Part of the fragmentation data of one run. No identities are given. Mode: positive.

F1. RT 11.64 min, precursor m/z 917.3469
> 611.8818 42
> 612.8871 529
> 613.8930 310
> 614.8981 25
> 917.3503 999

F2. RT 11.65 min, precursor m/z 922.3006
> 564.5464 11
> 578.5187 9
> 591.5714 11
> 592.5766 23
> 621.6170 48
> 622.6215 103
> 633.8629 9
> 634.5855 13
> 647.6355 10
> 648.6344 26
> 649.6471 10
> 650.6516 27
> 904.8799 24
> 922.3047 999

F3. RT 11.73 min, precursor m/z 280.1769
> 121.0280 45
> 149.0228 998
> 150.0261 999
> 205.0865 68
> 206.0882 211

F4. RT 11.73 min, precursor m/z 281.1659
> 149.0229 566
> 150.0262 811
> 151.0280 999
> 205.0846 63
> 206.0896 76
> 207.0913 193
> 281.1670 246

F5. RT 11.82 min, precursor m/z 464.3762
> 74.0979 646
> 341.0261 68
> 391.2888 82
> 447.1451 29
> 464.3752 999

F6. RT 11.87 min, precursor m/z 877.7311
> 575.5038 111
> 576.5035 211
> 577.5135 615
> 578.5200 999
> 603.5367 235
> 604.5322 626
> 605.5421 72
> 606.5497 210

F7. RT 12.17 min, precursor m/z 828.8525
> 123.1164 17
> 151.1464 12
> 207.1721 14
> 277.2509 13
> 295.2628 15
> 309.2781 14
> 355.3381 20
> 373.3473 74
> 391.3570 252
> 550.4928 12
> 571.4714 14
> 572.4736 22
> 811.8307 76
> 828.8589 999

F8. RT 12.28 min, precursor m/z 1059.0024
> 547.4731 38
> 575.5047 82
> 577.5213 9
> 759.7258 106
> 761.7410 13
> 785.7417 31
> 787.7529 194
> 1024.0259 16
> 1042.0228 27
> 1059.0100 999

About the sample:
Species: Aedes albopictus
Treatment: long day photoperiod (16h light:8h dark), non-diapause
Time: 11 days post-oviposition
Material: eggs
Method: QTOF positive mode
Data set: Metabolomics Workbench ST000722 - GNPS - Metabolomics of Diapause in Aedes albopictus
Tags: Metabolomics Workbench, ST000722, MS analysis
